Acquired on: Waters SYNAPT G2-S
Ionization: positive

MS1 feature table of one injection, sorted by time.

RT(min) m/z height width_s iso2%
11.24 127.973 1.9e2 18 -
11.24 337.241 1.8e2 12 -
11.27 125.076 2.3e2 17 -
11.27 112.960 2.3e2 33 -
11.31 90.500 3.9e2 33 -
11.31 215.173 2.2e2 14 -
11.31 171.112 1.7e2 11 -
11.31 157.077 1.5e2 19 -
11.34 214.248 4.1e2 19 -
11.34 174.143 4.0e2 35 -
11.34 126.953 3.9e2 55 -
11.34 193.155 2.9e2 64 -
11.34 237.218 2.1e2 13 -
11.38 281.100 4.0e2 46 -
11.38 137.035 3.8e2 42 -
11.38 818.383 3.3e2 12 -
11.38 91.022 3.1e2 26 -
11.38 295.227 2.4e2 51 -
11.38 179.101 2.4e2 13 -
11.38 250.174 1.9e2 12 -
11.40 182.957 4.8e2 23 -
11.40 173.074 3.7e2 46 -
11.40 542.403 3.5e2 14 -
11.40 184.880 3.5e2 19 -
11.40 319.227 2.5e2 12 -
11.40 125.089 2.2e2 16 -
11.42 268.098 2.8e2 9 -
11.42 428.380 2.7e2 16 -
11.42 377.172 2.3e2 13 -
11.42 109.960 1.7e2 16 -
11.42 785.304 1.5e2 24 -
11.44 339.271 4.1e2 12 -
11.44 137.958 3.5e2 41 -
11.44 223.167 3.4e2 9 -
11.44 321.204 2.8e2 20 -
11.44 179.059 2.3e2 6 -
11.44 279.232 2.1e2 12 -
11.44 307.188 2.1e2 14 -
11.44 257.135 2.1e2 37 -
11.44 100.503 2.0e2 18 -
11.44 261.129 1.8e2 37 -
11.47 236.164 3.4e2 14 -
11.47 199.164 3.1e2 19 -
11.47 225.108 2.7e2 20 -
11.47 311.199 2.2e2 19 -
11.47 308.208 1.5e2 24 -
11.47 293.111 1.4e2 12 -
11.50 261.108 4.8e2 18 -
11.50 427.287 4.4e2 27 -
11.50 441.306 3.5e2 45 -
11.50 416.382 3.3e2 13 -
11.50 197.125 3.1e2 20 -
11.50 395.171 2.7e2 10 -
11.50 251.128 2.2e2 12 -
11.50 114.095 2.1e2 12 -
11.50 381.181 2.0e2 21 -
11.50 345.187 1.8e2 10 -
11.50 229.155 1.6e2 17 -
11.53 217.102 4.9e2 30 -
11.53 465.251 2.8e2 16 -
11.53 245.877 2.5e2 35 -
11.53 329.210 2.0e2 14 -
11.53 157.096 1.2e2 17 -
11.58 111.072 4.6e2 14 -
11.58 134.064 4.4e2 16 -
11.58 148.081 4.3e2 18 -
11.58 309.184 3.4e2 26 -
11.58 97.069 2.1e2 22 -
11.58 230.244 2.0e2 13 -
11.58 182.130 1.6e2 16 -
11.60 421.347 4.8e2 4 -
11.60 783.352 4.5e2 13 -
11.60 250.178 3.6e2 17 -
11.60 229.140 3.2e2 13 -
11.60 372.193 2.6e2 25 -
11.60 172.128 2.1e2 13 -
11.60 414.147 2.0e2 32 -
11.62 322.182 4.9e2 26 -
11.62 228.266 4.7e2 52 -
11.62 195.169 4.7e2 11 -
11.62 338.342 3.8e2 18 -
11.62 78.992 3.5e2 18 -
11.62 248.860 2.9e2 37 -
11.62 314.343 2.2e2 15 -
11.62 636.377 1.9e2 6 -
11.64 605.371 4.3e2 19 -
11.64 293.154 3.3e2 12 -
11.64 102.947 3.2e2 75 -
11.64 175.143 2.1e2 10 -
11.68 133.095 3.8e2 14 -
11.68 631.415 3.0e2 10 -
11.68 265.214 3.0e2 20 -
11.68 87.998 2.6e2 10 -
11.68 429.246 2.3e2 17 -
11.68 143.975 1.8e2 30 -
11.71 178.102 3.7e2 15 -
11.71 207.170 3.2e2 35 -
11.71 191.174 3.2e2 63 -
11.71 564.352 3.0e2 13 -
11.71 284.235 3.0e2 34 -
